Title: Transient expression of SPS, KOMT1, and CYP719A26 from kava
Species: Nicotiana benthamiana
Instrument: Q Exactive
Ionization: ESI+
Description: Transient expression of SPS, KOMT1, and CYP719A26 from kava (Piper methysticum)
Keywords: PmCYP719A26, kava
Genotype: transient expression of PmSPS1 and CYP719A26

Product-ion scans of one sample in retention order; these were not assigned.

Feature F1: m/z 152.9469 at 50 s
strong (>30%): 130.016 112.006 102.022 84.011
medium (5-30%): 88.990 70.980 148.027 107.001 120.032
weak (<5%): 129.020 83.014 101.025

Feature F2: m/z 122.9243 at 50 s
strong (>30%): 79.018 88.023 56.965
medium (5-30%): 70.012
weak (<5%): 97.028 61.007 100.024

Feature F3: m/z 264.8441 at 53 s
strong (>30%): 207.014 112.896 191.040
medium (5-30%): 172.952 154.941 114.893 80.948 122.071 158.996 190.963 196.877 144.981 177.007
weak (<5%): 159.008 136.931 162.991 195.968 170.997

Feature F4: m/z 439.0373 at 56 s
strong (>30%): 96.922 365.105
medium (5-30%): 203.052 185.042
weak (<5%): 277.089 149.107 319.098 202.180 163.123 381.078 178.992 423.665 142.948 185.103 86.027 59.985 62.950

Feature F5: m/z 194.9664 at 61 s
strong (>30%): 140.005 114.007 177.054 126.007 117.002 105.002
medium (5-30%): 145.028 190.987 89.060 130.999 149.010 91.005 194.966
weak (<5%): 158.997 56.965 104.012 163.039 113.000

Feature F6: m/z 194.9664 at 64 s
strong (>30%): 140.005 114.007 105.002 117.002 126.007 177.054 131.000
medium (5-30%): 190.986 91.005 127.015 89.060 104.012 56.965 154.002 118.010 145.029 163.039 81.999

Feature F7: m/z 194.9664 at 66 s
strong (>30%): 140.005 114.007 117.002 105.002 126.007
medium (5-30%): 130.999 177.054 190.986 91.005 95.997 118.010 107.996 104.012 56.965 127.015 145.028 154.002
weak (<5%): 81.999

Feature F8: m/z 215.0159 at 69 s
strong (>30%): 215.016
medium (5-30%): 140.005 197.004
weak (<5%): 159.056 159.001 212.993 158.991 165.154 169.873 70.065 70.971

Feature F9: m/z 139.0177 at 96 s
strong (>30%): 56.965
medium (5-30%): 122.068 97.991
weak (<5%): 116.001 94.065 93.070 121.039 111.044 79.021

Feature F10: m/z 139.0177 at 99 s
strong (>30%): 56.965
medium (5-30%): 122.068 97.991
weak (<5%): 115.970 94.065 84.015 121.039 111.044 79.021 121.065 116.866 72.937 107.857

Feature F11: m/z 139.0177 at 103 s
strong (>30%): 56.965
medium (5-30%): 122.068 97.991
weak (<5%): 94.065 116.002 121.040 111.044 121.076 115.970 79.054

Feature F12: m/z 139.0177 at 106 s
strong (>30%): 56.965
medium (5-30%): 122.068 97.991
weak (<5%): 116.002 115.970 121.039 111.044 94.065 121.028 84.960

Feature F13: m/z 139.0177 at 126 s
strong (>30%): 56.965
medium (5-30%): 122.068 97.991
weak (<5%): 121.040 93.070 79.021 127.989 111.043 115.971 94.065 121.029

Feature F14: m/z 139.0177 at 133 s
strong (>30%): 56.965
medium (5-30%): 122.068 97.991
weak (<5%): 116.002 121.040 115.970 111.092 111.055

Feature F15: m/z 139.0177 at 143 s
strong (>30%): 56.965
medium (5-30%): 97.991
weak (<5%): 122.068 121.029 111.044 94.065 121.039 121.065 122.031 116.001 84.015

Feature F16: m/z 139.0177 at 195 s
strong (>30%): 56.965
medium (5-30%): 97.991
weak (<5%): 122.068 116.002 94.065 115.970 121.040

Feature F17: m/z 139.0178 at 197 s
strong (>30%): 56.965
medium (5-30%): 97.991
weak (<5%): 122.068 121.039 116.002 111.044 84.015 57.052

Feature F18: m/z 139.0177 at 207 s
strong (>30%): 56.965
medium (5-30%): 97.991
weak (<5%): 122.068 121.039 72.081 95.073 111.045

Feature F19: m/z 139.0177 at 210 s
strong (>30%): 56.965
medium (5-30%): 121.028 97.991
weak (<5%): 122.068

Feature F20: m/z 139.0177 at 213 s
strong (>30%): 56.965
medium (5-30%): 121.047 97.991
weak (<5%): 122.068 121.040 111.044 116.001 102.051 51.020

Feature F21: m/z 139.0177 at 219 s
strong (>30%): 56.965
medium (5-30%): 111.044 97.991
weak (<5%): 122.068 93.033 121.039 116.002 65.038 79.019

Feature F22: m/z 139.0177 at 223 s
strong (>30%): 56.965
medium (5-30%): 111.044 97.991 122.068
weak (<5%): 93.033 65.039

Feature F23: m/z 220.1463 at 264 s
strong (>30%): 132.052 203.126 131.049
medium (5-30%): 72.081 73.084
weak (<5%): 104.057 89.107 202.123 103.054

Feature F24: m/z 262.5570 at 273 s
strong (>30%): 175.039
medium (5-30%): 197.081 155.070 246.112 219.017 201.007 116.986 98.975
weak (<5%): 158.996 145.028 177.006 72.081 134.996 140.046 237.028 170.996 161.012 143.001

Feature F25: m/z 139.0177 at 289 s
strong (>30%): 56.965
weak (<5%): 122.068 97.991 121.039 111.044 77.975 60.092

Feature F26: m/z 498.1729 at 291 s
strong (>30%): 498.172 336.120
medium (5-30%): 313.117 480.213
weak (<5%): 199.036

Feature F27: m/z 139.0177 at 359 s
strong (>30%): 56.965
weak (<5%): 122.068 97.991 116.002 93.891 97.020

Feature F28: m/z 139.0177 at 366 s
strong (>30%): 56.965
medium (5-30%): 97.991
weak (<5%): 121.040 122.068

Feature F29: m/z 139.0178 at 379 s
strong (>30%): 56.965
medium (5-30%): 122.068 121.039 97.991
weak (<5%): 98.060 111.044 116.001

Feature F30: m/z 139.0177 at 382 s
strong (>30%): 56.965
medium (5-30%): 97.991
weak (<5%): 121.040 122.068 120.155 56.998
